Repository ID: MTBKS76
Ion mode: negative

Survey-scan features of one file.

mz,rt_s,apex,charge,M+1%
264.968,3015,2.7e3,-,-
438.932,3015,2.3e3,-,-
221.963,3015,1.6e3,-,-
551.255,3015,9.8e2,-,-
286.950,3017,1.2e4,-,-
867.297,3022,1.0e3,-,-
395.112,3024,1.7e3,-,-
461.989,3024,1.1e3,-,-
885.459,3027,5.1e3,1,67
559.018,3027,5.0e3,1,20
688.159,3027,3.5e3,1,40
407.036,3027,3.4e3,-,-
513.013,3027,3.3e3,1,28
453.042,3027,2.5e3,-,-
271.566,3027,2.4e3,-,-
350.099,3027,1.7e3,-,-
151.003,3027,1.4e3,-,-
642.154,3027,1.1e3,-,-
135.531,3029,1.5e4,-,-
385.054,3029,1.4e4,1,20
317.067,3029,9.9e3,1,13
763.100,3029,4.6e3,1,33
657.123,3029,4.2e3,1,54
579.107,3029,2.3e3,-,-
136.033,3029,1.9e3,-,-
892.240,3029,1.7e3,-,-
599.272,3029,1.4e3,-,-
652.197,3029,1.3e3,-,-
348.920,3031,4.0e3,-,-
1371.751,3031,2.3e3,1,74
307.038,3031,1.8e3,-,-
495.025,3031,1.6e3,-,-
1101.393,3031,1.2e3,-,-
416.991,3031,1.1e3,-,-
611.118,3031,1.0e3,-,-
160.957,3033,6.1e3,-,-
442.926,3033,1.5e3,-,-
1052.296,3033,1.1e3,-,-
845.486,3033,1.0e3,-,-
266.965,3036,2.1e3,-,-
552.066,3038,1.0e3,-,-
248.961,3041,1.0e3,-,-
697.294,3046,2.2e3,1,33
698.217,3048,1.9e3,-,-
719.196,3056,1.6e3,-,-
728.387,3059,2.4e3,1,21
1213.680,3062,3.3e3,-,-
484.069,3062,1.1e3,-,-
242.176,3064,7.0e3,1,11
649.368,3064,1.9e3,-,-
659.274,3064,1.6e3,1,36
310.164,3064,1.5e3,-,-
222.765,3077,1.2e3,-,-
444.091,3080,1.5e3,-,-
1319.657,3083,1.8e3,-,-
727.384,3085,6.5e3,-,-
572.849,3085,1.5e3,-,-
568.073,3088,7.1e3,-,-
478.061,3094,2.4e3,-,-
528.902,3094,1.0e3,-,-
289.950,3094,9.7e2,-,-
354.937,3097,3.6e3,-,-
222.956,3100,2.7e3,-,-
222.765,3100,1.3e3,-,-
659.373,3108,1.0e3,-,-
1065.517,3111,1.4e3,-,-
160.957,3122,6.5e3,-,-
448.117,3122,1.2e3,-,-
349.106,3136,6.1e3,-,-
219.966,3136,2.5e3,-,-
315.088,3139,1.7e3,-,-
571.073,3139,1.4e3,-,-
285.041,3147,2.1e3,-,-
962.503,3147,1.1e3,-,-
569.076,3150,1.9e3,-,-
109.481,3150,9.7e2,-,-
590.055,3152,4.9e3,-,-
276.921,3152,1.3e3,-,-
1135.663,3155,2.1e3,-,-
1011.306,3155,1.2e3,-,-
697.295,3163,4.3e3,1,34
288.947,3175,8.3e3,-,-
207.060,3175,6.3e3,-,-
570.070,3175,4.5e3,-,-
555.246,3175,1.9e3,-,-
174.956,3175,1.1e3,-,-
380.129,3183,3.8e3,-,-
460.914,3191,4.0e3,1,19
1321.657,3197,1.8e3,-,-
416.090,3200,1.3e4,1,19
322.123,3203,1.4e3,-,-
658.043,3203,1.2e3,-,-
174.956,3203,1.0e3,-,-
291.780,3203,9.9e2,-,-
222.956,3205,2.8e3,-,-
878.337,3208,1.3e3,1,26
287.223,3211,3.1e3,-,-
671.274,3216,3.2e3,1,39
591.059,3216,1.4e3,-,-
1322.658,3219,1.1e3,-,-
